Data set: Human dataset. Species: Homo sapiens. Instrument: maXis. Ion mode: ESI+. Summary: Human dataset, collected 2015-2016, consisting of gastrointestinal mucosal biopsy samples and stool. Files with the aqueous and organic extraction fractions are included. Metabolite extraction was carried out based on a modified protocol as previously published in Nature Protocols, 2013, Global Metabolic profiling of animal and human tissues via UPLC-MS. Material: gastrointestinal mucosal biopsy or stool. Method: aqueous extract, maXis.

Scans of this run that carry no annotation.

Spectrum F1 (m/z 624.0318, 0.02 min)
477.9885 (4), 540.0049 (12), 558.0150 (5), 622.0281 (100)

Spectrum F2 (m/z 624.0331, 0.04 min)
477.9875 (5), 540.0039 (13), 558.0139 (4), 622.0280 (100)

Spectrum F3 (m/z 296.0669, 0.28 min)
100.9666 (8), 104.1081 (100), 105.1115 (22), 152.0278 (11), 168.9610 (14), 169.9894 (8), 184.0708 (8), 184.0938 (8), 193.1025 (9), 222.0292 (20), 229.9765 (11), 236.9926 (44), 237.9901 (8), 296.0659 (14)

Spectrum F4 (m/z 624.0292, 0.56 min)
477.9869 (7), 540.0049 (16), 558.0146 (5), 622.0287 (100)

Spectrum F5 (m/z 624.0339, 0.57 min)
393.9709 (4), 477.9877 (6), 540.0042 (15), 558.0138 (6), 622.0287 (100)

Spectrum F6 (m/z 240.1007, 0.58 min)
102.0188 (12), 105.0482 (14), 118.9225 (16), 126.9515 (12), 136.9375 (15), 141.0705 (15), 157.0673 (12), 168.0816 (21), 181.0365 (13), 193.9286 (12), 194.0969 (26), 196.1042 (13), 212.1114 (15), 240.1008 (100)

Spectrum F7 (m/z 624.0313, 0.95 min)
477.9875 (5), 540.0042 (16), 558.0153 (4), 622.0280 (100)

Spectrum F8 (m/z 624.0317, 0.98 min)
477.9880 (5), 540.0043 (13), 558.0159 (5), 622.0284 (100)

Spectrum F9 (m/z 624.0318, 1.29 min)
477.9868 (5), 540.0038 (13), 558.0147 (4), 622.0281 (100)

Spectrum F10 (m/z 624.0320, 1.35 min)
477.9875 (5), 540.0036 (14), 558.0145 (4), 622.0280 (100)

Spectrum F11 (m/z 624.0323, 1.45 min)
477.9881 (6), 540.0046 (12), 622.0279 (100)

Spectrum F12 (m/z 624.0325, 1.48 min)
477.9876 (6), 540.0045 (12), 558.0157 (5), 622.0280 (100)

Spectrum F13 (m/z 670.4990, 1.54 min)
112.0514 (11), 245.1044 (9), 405.4107 (9), 447.3606 (10), 454.8253 (10), 476.0386 (10), 478.0183 (9), 540.0104 (23), 540.4073 (9), 556.3787 (10), 571.9684 (9), 602.0398 (13), 622.0233 (100), 623.0295 (19)

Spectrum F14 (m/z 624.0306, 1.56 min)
477.9871 (4), 540.0050 (11), 622.0281 (100)

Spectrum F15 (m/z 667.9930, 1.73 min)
136.0608 (8), 152.0546 (12), 369.6850 (5), 393.9682 (5), 413.9583 (5), 433.9008 (5), 455.9849 (8), 477.9764 (5), 519.9974 (5), 540.0065 (10), 543.2658 (5), 602.0381 (7), 622.0238 (100), 623.0333 (19)

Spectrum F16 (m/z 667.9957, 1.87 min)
152.0541 (12), 305.1614 (7), 333.9099 (8), 359.2218 (7), 415.9615 (7), 417.9427 (7), 437.9398 (7), 450.5319 (8), 455.9850 (10), 529.8694 (7), 539.9907 (10), 559.0297 (11), 622.0297 (100), 623.0289 (31)

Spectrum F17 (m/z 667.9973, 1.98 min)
136.0624 (8), 152.0579 (5), 186.1191 (5), 246.9308 (5), 403.2698 (5), 471.4947 (5), 536.3623 (5), 539.9983 (11), 541.0323 (6), 558.9637 (6), 620.9673 (7), 622.0243 (100), 623.0346 (16), 623.5091 (6)

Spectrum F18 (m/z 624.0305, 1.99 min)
477.9886 (6), 540.0042 (13), 558.0170 (4), 622.0280 (100)

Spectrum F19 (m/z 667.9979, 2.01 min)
52.0029 (6), 249.9390 (6), 323.2214 (6), 340.1724 (7), 380.8227 (6), 428.9875 (7), 441.2572 (6), 450.8320 (6), 464.8675 (6), 518.3017 (6), 540.0062 (14), 557.9949 (8), 622.0258 (100), 623.0264 (21)

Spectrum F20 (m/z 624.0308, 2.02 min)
477.9877 (6), 540.0037 (13), 558.0128 (4), 622.0277 (100)

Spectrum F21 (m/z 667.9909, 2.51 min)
166.0793 (7), 280.9733 (7), 331.9708 (7), 355.1034 (7), 453.0151 (7), 455.9851 (9), 540.0106 (9), 543.8367 (7), 555.4500 (8), 560.4094 (7), 602.0191 (14), 622.0288 (100), 623.0295 (24), 645.3613 (7)

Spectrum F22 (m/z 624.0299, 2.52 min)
477.9881 (6), 540.0039 (14), 558.0139 (4), 622.0285 (100)

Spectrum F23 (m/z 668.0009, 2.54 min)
356.1430 (8), 386.9485 (9), 448.9155 (9), 454.3207 (10), 456.0009 (8), 477.9956 (14), 499.9760 (9), 515.0536 (8), 539.9988 (8), 540.9954 (11), 550.1250 (8), 602.0264 (15), 622.0291 (100), 623.0344 (24)

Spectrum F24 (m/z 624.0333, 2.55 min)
475.9910 (5), 477.9886 (6), 540.0042 (14), 558.0168 (5), 622.0283 (100)

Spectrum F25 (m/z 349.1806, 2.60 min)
136.0591 (15), 144.0013 (6), 154.0434 (6), 183.1553 (6), 190.9642 (7), 204.9657 (7), 212.9293 (6), 232.0837 (7), 241.9244 (6), 253.0857 (8), 253.9889 (7), 254.8332 (7), 310.0832 (6), 349.1819 (100)

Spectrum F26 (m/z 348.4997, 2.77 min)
98.9506 (72), 115.0118 (70), 120.0823 (100), 133.0575 (72), 147.9801 (81), 157.1092 (85), 172.0783 (72), 174.0230 (73), 191.1129 (77), 244.1274 (73), 247.9295 (100), 272.1370 (73), 275.2120 (74), 296.1757 (73)

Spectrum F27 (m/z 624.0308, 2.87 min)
540.0043 (11), 558.0140 (5), 622.0284 (100)

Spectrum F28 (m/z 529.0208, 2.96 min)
102.0545 (37), 106.0518 (49), 129.1020 (100), 130.1019 (25), 140.0653 (24), 152.0566 (44), 157.0955 (32), 195.0709 (24), 195.1128 (26), 226.1185 (27), 235.1134 (24), 243.1438 (32), 313.1834 (30), 453.2996 (28)

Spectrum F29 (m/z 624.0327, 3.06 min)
477.9881 (5), 540.0041 (13), 558.0144 (5), 622.0281 (100)

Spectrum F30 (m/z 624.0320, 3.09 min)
477.9881 (5), 540.0038 (13), 558.0150 (4), 622.0281 (100)

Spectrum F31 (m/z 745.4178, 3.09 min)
112.0860 (8), 225.1257 (8), 248.1323 (10), 253.1659 (13), 254.1671 (7), 470.3141 (7), 482.2631 (7), 486.2644 (8), 535.4963 (7), 618.3735 (7), 705.9712 (8), 727.3992 (8), 743.3718 (7), 745.4172 (100)

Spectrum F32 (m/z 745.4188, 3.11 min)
136.0562 (5), 147.0804 (5), 243.1311 (6), 248.1247 (9), 253.1648 (9), 352.2178 (7), 357.2143 (6), 364.1898 (9), 399.2427 (6), 470.3105 (5), 617.3632 (10), 705.9766 (5), 728.3969 (7), 745.4176 (100)

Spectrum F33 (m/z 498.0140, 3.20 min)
110.0752 (28), 120.0812 (66), 129.1023 (78), 136.0782 (31), 143.1230 (31), 167.0914 (37), 171.1123 (27), 185.1186 (25), 187.1034 (34), 187.1419 (100), 188.1521 (34), 203.1022 (25), 216.1349 (26), 221.1273 (25)

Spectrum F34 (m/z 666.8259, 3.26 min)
129.1022 (49), 130.0500 (15), 148.0609 (17), 159.0735 (13), 173.1270 (20), 187.1473 (16), 201.0850 (15), 244.0890 (13), 253.0975 (14), 505.1840 (14), 576.2717 (14), 614.3252 (16), 622.0218 (100), 623.0242 (14)

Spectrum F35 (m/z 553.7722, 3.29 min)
102.0560 (31), 114.0565 (21), 129.1016 (100), 130.1049 (29), 147.1129 (22), 227.0621 (29), 230.1465 (25), 243.1005 (21), 245.0767 (32), 260.1936 (21), 261.0911 (29), 343.2351 (21), 358.1213 (23), 489.3444 (19)

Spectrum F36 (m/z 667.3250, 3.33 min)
110.0715 (20), 129.1042 (45), 130.1125 (19), 148.0620 (19), 173.1272 (21), 202.1210 (21), 253.0873 (26), 259.0925 (21), 425.2166 (19), 471.4217 (18), 555.8163 (21), 622.0291 (100), 623.0245 (36), 628.2742 (18)

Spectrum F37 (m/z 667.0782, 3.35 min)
129.1001 (35), 148.0643 (30), 173.1230 (17), 368.1200 (19), 376.1034 (15), 398.6873 (14), 494.2699 (15), 539.9991 (26), 551.6949 (15), 578.5804 (17), 622.0256 (100), 623.0267 (27), 623.3309 (16), 655.2974 (14)

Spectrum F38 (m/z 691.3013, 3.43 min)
148.0607 (16), 189.0882 (23), 199.1075 (20), 217.0790 (23), 227.1016 (43), 228.1014 (16), 245.1118 (100), 246.1122 (18), 330.1682 (17), 453.1976 (19), 459.1982 (17), 540.0055 (20), 602.0187 (37), 679.2874 (15)

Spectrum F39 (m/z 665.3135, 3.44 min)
119.0485 (21), 129.1014 (25), 136.0756 (42), 214.1907 (18), 223.1011 (13), 231.1188 (13), 253.0942 (18), 268.1391 (12), 313.1866 (12), 401.2105 (16), 423.2084 (24), 432.2458 (13), 534.2446 (12), 622.0270 (100)

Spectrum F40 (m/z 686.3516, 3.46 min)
129.1013 (32), 132.0988 (34), 183.1479 (100), 184.1533 (25), 203.1019 (82), 211.1443 (76), 212.1494 (28), 219.1308 (29), 231.0983 (68), 328.1473 (25), 466.2370 (56), 571.8051 (29), 622.0217 (74), 623.0220 (38)

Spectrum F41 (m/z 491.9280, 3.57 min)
129.1019 (65), 147.1149 (22), 157.0614 (24), 186.1256 (24), 187.1058 (42), 244.1643 (100), 272.0876 (33), 281.1967 (18), 283.1378 (37), 290.0998 (33), 301.1494 (37), 370.1700 (18), 396.2221 (19), 414.2295 (28)

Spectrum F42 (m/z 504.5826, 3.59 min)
102.0538 (41), 104.0545 (27), 129.1021 (100), 130.0862 (23), 136.0750 (26), 147.1134 (30), 171.0771 (29), 199.0674 (31), 219.0782 (38), 227.0652 (20), 230.1488 (22), 245.0793 (33), 250.1180 (23), 424.2188 (29)

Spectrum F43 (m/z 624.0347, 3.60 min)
477.9864 (5), 540.0041 (11), 558.0153 (4), 622.0281 (100)

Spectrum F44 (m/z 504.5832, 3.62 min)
102.0555 (45), 129.1020 (100), 136.0733 (25), 147.1127 (28), 171.0757 (30), 212.1348 (22), 219.0787 (62), 226.1191 (25), 227.0671 (28), 230.1516 (34), 242.1809 (27), 245.0752 (23), 247.0733 (20), 310.1731 (52)

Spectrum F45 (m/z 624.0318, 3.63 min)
540.0048 (12), 558.0155 (4), 622.0287 (100)

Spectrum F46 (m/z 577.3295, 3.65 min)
120.0827 (25), 129.1026 (100), 130.0506 (20), 184.1080 (25), 185.0914 (24), 213.0887 (30), 226.1206 (34), 240.1349 (23), 241.0795 (20), 244.1368 (23), 258.1062 (27), 383.1842 (22), 443.2072 (21), 456.2068 (17)

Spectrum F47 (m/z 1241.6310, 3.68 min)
129.1006 (90), 130.1041 (23), 226.1207 (39), 244.1274 (41), 585.2462 (20), 812.8215 (20), 1031.8234 (21), 1113.9191 (20), 1132.6125 (25), 1156.1857 (20), 1215.6499 (20), 1232.9265 (23), 1238.4913 (23), 1241.6226 (100)

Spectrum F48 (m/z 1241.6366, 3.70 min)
129.1019 (100), 185.0995 (27), 226.1195 (42), 227.0619 (22), 227.1193 (20), 244.1312 (27), 315.1683 (32), 373.1721 (31), 601.2773 (22), 782.8267 (21), 1215.1312 (27), 1234.2217 (20), 1237.6097 (23), 1241.6190 (96)

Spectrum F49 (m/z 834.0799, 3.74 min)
102.0541 (17), 129.1036 (100), 183.1479 (18), 185.0911 (18), 211.1440 (16), 213.0860 (16), 216.1305 (17), 226.1178 (29), 227.0629 (27), 244.1248 (28), 295.1323 (17), 355.1577 (16), 657.3337 (16), 787.3201 (16)

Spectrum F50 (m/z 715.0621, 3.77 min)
129.1019 (100), 158.0962 (12), 198.1194 (12), 205.0939 (13), 212.1029 (12), 226.1190 (32), 240.1314 (11), 244.1301 (15), 291.1514 (11), 341.1715 (11), 452.2201 (14), 585.2549 (16), 586.2470 (12), 651.3456 (12)

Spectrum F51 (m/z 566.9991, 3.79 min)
112.0853 (75), 129.1033 (100), 133.0856 (92), 167.0948 (54), 169.0975 (54), 285.1826 (59), 350.1072 (53), 360.1848 (56), 364.0894 (56), 402.7670 (52), 425.7073 (53), 444.2686 (54), 492.7315 (54), 547.8267 (62)

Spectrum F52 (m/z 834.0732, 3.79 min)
129.1023 (100), 130.1063 (18), 181.1026 (15), 185.0903 (15), 203.0930 (12), 213.0868 (12), 226.1177 (48), 244.1297 (26), 247.0702 (15), 318.1169 (12), 355.1623 (13), 585.2490 (14), 769.6523 (15), 773.9011 (13)

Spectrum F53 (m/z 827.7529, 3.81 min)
102.0545 (8), 129.1024 (100), 183.1485 (14), 213.0862 (16), 217.0802 (9), 226.1186 (45), 240.1327 (17), 244.1294 (19), 258.1063 (9), 313.1839 (10), 344.1266 (9), 415.1653 (9), 424.2161 (8), 544.2080 (9)

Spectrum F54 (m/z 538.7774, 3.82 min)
120.0796 (18), 129.1018 (100), 130.0846 (18), 130.1030 (19), 201.0831 (22), 213.0882 (20), 215.1371 (30), 226.1169 (43), 240.1351 (35), 244.1281 (37), 258.1552 (19), 344.1245 (18), 388.2800 (19), 392.1945 (17)

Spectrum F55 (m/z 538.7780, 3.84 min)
102.0569 (15), 129.1017 (100), 130.0861 (14), 147.1139 (15), 215.1380 (21), 216.1344 (20), 226.1167 (25), 240.1312 (26), 244.1265 (39), 295.1449 (21), 344.1248 (16), 355.1606 (15), 373.1728 (14), 387.1995 (14)

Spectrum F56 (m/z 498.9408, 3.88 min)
102.0539 (25), 110.0715 (57), 129.1018 (43), 132.1016 (31), 166.0598 (63), 209.1378 (39), 220.1080 (40), 223.1552 (30), 227.1040 (42), 237.1316 (100), 251.1490 (26), 350.2172 (49), 351.2218 (21), 352.2003 (23)

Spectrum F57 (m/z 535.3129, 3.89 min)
115.0859 (38), 129.1011 (66), 143.1167 (21), 198.1193 (17), 226.1163 (100), 233.1482 (29), 325.1845 (42), 330.2037 (35), 350.7479 (17), 382.2146 (19), 412.2180 (27), 431.2540 (19), 482.2514 (18), 495.2497 (26)

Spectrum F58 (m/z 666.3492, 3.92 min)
102.0544 (64), 155.0817 (82), 171.0771 (71), 183.1473 (43), 189.0850 (100), 201.1233 (44), 217.0782 (69), 254.1499 (97), 353.2172 (70), 464.2468 (45), 581.3251 (47), 594.3204 (45), 601.3216 (48), 622.0319 (89)

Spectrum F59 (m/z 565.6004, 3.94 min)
129.1021 (100), 147.1118 (19), 209.0898 (13), 213.0858 (33), 215.1379 (12), 226.1175 (35), 240.1338 (17), 241.1367 (12), 244.1253 (13), 258.1521 (14), 262.1367 (18), 344.1220 (14), 537.2966 (15), 544.2061 (11)

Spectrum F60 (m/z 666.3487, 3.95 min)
102.0550 (49), 129.1004 (39), 155.0794 (89), 171.1503 (59), 189.0858 (86), 217.0799 (58), 226.1532 (64), 254.1495 (86), 353.2149 (78), 581.3311 (51), 594.3265 (41), 594.6615 (68), 622.0326 (100), 656.3325 (56)

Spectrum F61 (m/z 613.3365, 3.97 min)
110.0695 (17), 136.0775 (11), 171.0759 (11), 185.0889 (17), 195.1100 (12), 216.0900 (10), 258.1062 (10), 385.1694 (11), 395.1978 (12), 396.1945 (11), 413.2021 (14), 467.2972 (11), 468.2636 (10), 613.3360 (100)

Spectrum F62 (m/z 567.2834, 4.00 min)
129.0656 (15), 129.1036 (78), 136.0757 (100), 170.1189 (17), 197.1252 (40), 209.0896 (16), 215.1371 (51), 226.1164 (28), 249.1607 (29), 250.1609 (16), 251.1001 (47), 262.1382 (15), 409.2133 (22), 425.2512 (15)

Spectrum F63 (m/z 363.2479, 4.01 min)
129.1013 (100), 143.1175 (55), 171.1118 (29), 183.1456 (22), 184.0857 (19), 202.1207 (18), 220.0615 (17), 225.1689 (28), 229.1544 (88), 249.0682 (24), 255.1257 (18), 268.1121 (24), 327.2345 (28), 337.1996 (24)

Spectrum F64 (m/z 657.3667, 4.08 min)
120.0817 (11), 129.0613 (10), 129.1017 (11), 136.0632 (9), 147.1099 (9), 298.1794 (11), 299.9070 (9), 345.6565 (8), 369.9304 (9), 576.7294 (9), 583.3467 (9), 589.2789 (9), 639.9769 (9), 657.3645 (100)

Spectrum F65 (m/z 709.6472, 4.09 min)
102.0523 (14), 106.0493 (18), 129.1022 (100), 130.1075 (23), 148.0634 (14), 200.1086 (14), 201.0861 (19), 208.1051 (15), 213.0876 (15), 215.1373 (22), 226.1160 (35), 240.1328 (22), 244.1308 (23), 344.1276 (18)

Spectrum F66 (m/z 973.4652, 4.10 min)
147.0793 (19), 315.1634 (100), 316.1641 (31), 344.1415 (14), 415.1762 (25), 416.1929 (12), 446.2112 (14), 500.2564 (14), 528.2614 (38), 529.2561 (14), 546.2217 (15), 659.3055 (22), 660.3242 (13), 973.4719 (23)

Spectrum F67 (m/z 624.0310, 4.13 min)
477.9886 (6), 540.0044 (14), 558.0137 (4), 622.0288 (100)

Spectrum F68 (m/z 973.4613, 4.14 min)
218.1150 (19), 315.1628 (100), 344.1447 (15), 415.1825 (19), 446.2049 (16), 528.2264 (14), 528.2697 (19), 546.2253 (17), 583.3141 (19), 615.7075 (14), 622.0316 (14), 631.3170 (20), 659.3018 (27), 973.4491 (29)

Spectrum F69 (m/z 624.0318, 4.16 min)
477.9869 (5), 540.0045 (14), 558.0153 (5), 622.0284 (100)

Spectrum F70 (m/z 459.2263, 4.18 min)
110.0709 (76), 120.0802 (65), 129.0995 (36), 136.0757 (100), 159.0879 (22), 166.0613 (40), 174.0945 (21), 201.1226 (25), 219.1121 (19), 235.1180 (37), 237.1216 (50), 257.1376 (29), 285.1323 (19), 400.1592 (25)

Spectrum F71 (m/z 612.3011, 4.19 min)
103.0546 (26), 110.0716 (55), 136.0742 (56), 137.0750 (28), 166.0622 (32), 171.1158 (30), 193.0932 (27), 199.1047 (31), 200.1000 (26), 235.1227 (54), 237.1219 (100), 265.1172 (44), 441.6966 (29), 589.3351 (40)

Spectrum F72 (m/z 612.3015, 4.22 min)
110.0713 (49), 120.0830 (38), 129.1027 (43), 136.0740 (33), 147.1109 (26), 155.0835 (25), 159.0895 (28), 177.0908 (30), 197.1271 (26), 235.1160 (47), 237.1208 (100), 238.1214 (33), 332.1466 (24), 606.2702 (29)

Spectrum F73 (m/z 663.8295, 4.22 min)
110.0718 (26), 112.0880 (22), 136.0609 (22), 159.0900 (35), 169.0964 (27), 183.1456 (23), 203.1199 (59), 229.1555 (73), 230.1505 (35), 287.1318 (26), 574.3279 (26), 602.0200 (38), 622.0245 (100), 663.8384 (31)

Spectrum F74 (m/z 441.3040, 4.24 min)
107.0567 (13), 120.0795 (30), 129.1053 (19), 136.0831 (14), 169.1337 (28), 183.1498 (100), 184.1518 (18), 197.1273 (31), 199.1764 (14), 201.1241 (17), 211.1402 (35), 212.1452 (18), 245.1849 (54), 342.2370 (54)

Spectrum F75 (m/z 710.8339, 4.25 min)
129.0704 (22), 129.1021 (100), 136.0624 (24), 155.0814 (22), 169.1301 (25), 185.0837 (26), 226.1160 (58), 227.0985 (22), 229.1532 (48), 345.1241 (26), 355.1740 (33), 373.1952 (26), 415.1535 (23), 422.1280 (29)

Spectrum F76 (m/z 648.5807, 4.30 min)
110.0713 (43), 120.0801 (26), 157.1322 (100), 159.0893 (55), 185.1287 (40), 187.1042 (24), 188.0637 (38), 197.1331 (25), 207.1216 (23), 215.1013 (23), 235.1258 (25), 438.1929 (25), 465.2327 (25), 479.7156 (23)

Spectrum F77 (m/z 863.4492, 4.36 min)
155.0816 (43), 173.1290 (100), 174.1267 (36), 183.1456 (32), 201.1232 (80), 228.1340 (37), 244.1046 (35), 255.1481 (33), 258.1057 (34), 272.1577 (51), 302.1682 (40), 325.1874 (60), 373.2079 (43), 842.7384 (32)

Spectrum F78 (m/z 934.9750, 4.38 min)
189.0840 (37), 226.1508 (36), 254.1516 (100), 353.2128 (45), 371.1539 (32), 402.2657 (33), 452.2095 (41), 452.2845 (38), 569.3059 (43), 826.9326 (68), 827.4423 (82), 827.9625 (32), 876.4393 (33), 934.9682 (68)

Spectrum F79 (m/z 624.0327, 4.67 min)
477.9888 (6), 540.0046 (13), 558.0171 (5), 622.0295 (100)

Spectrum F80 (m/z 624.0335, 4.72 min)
477.9876 (6), 540.0043 (14), 558.0151 (4), 622.0286 (100)

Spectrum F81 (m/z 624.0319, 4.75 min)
477.9882 (6), 540.0051 (13), 558.0154 (4), 622.0285 (100)

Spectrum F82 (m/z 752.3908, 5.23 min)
102.0534 (34), 110.0711 (40), 120.0809 (36), 129.1008 (71), 141.0679 (27), 159.0904 (36), 166.0586 (55), 189.1193 (55), 220.1086 (29), 237.1326 (100), 244.0967 (31), 350.2156 (29), 352.2009 (34), 451.2668 (40)

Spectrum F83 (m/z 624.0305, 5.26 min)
477.9875 (6), 540.0054 (11), 558.0142 (4), 622.0286 (100)

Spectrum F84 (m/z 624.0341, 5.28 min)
475.9906 (4), 477.9875 (6), 540.0053 (15), 558.0141 (6), 622.0286 (100)

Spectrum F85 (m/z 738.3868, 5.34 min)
110.0698 (49), 120.0818 (41), 129.1015 (100), 169.1331 (31), 186.1246 (31), 187.0684 (31), 187.1461 (36), 215.1035 (29), 215.1339 (38), 226.1167 (52), 227.0983 (30), 237.1347 (43), 244.0901 (34), 622.9984 (29)

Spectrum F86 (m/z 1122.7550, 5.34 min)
102.0571 (24), 120.0824 (80), 129.1037 (100), 186.1223 (34), 197.1383 (27), 245.0767 (24), 250.1099 (45), 283.1755 (45), 284.1725 (24), 309.1591 (25), 535.2973 (25), 657.8373 (24), 1096.1823 (24), 1098.6941 (31)

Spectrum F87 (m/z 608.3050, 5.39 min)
110.0703 (47), 129.1019 (100), 138.0625 (24), 156.0758 (38), 173.1308 (27), 199.1021 (26), 201.1202 (32), 232.1152 (40), 237.1328 (35), 267.1085 (26), 328.1206 (25), 457.1747 (32), 468.2249 (35), 596.2662 (25)

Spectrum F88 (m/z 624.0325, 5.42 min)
393.9690 (5), 477.9879 (5), 540.0047 (13), 558.0164 (5), 622.0286 (100)

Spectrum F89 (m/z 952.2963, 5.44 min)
120.0820 (36), 129.1028 (90), 149.0721 (32), 187.1409 (41), 201.1217 (53), 243.0762 (32), 243.1306 (31), 244.0882 (30), 260.1042 (100), 261.1080 (39), 300.1152 (39), 373.1886 (79), 593.3196 (30), 854.0040 (57)

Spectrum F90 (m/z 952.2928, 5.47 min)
129.1035 (66), 139.0862 (23), 149.0761 (26), 169.1337 (25), 186.1224 (25), 187.1447 (59), 215.1365 (49), 229.1149 (22), 233.1602 (21), 260.1036 (100), 300.1187 (30), 344.1836 (30), 373.1900 (48), 913.9183 (22)

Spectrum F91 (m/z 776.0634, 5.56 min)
110.0724 (42), 120.0779 (23), 129.1012 (84), 136.0756 (100), 159.0899 (29), 169.1332 (23), 187.1430 (36), 197.1268 (23), 201.1217 (31), 215.1352 (26), 242.1443 (24), 243.1301 (22), 258.1046 (27), 260.1015 (28)
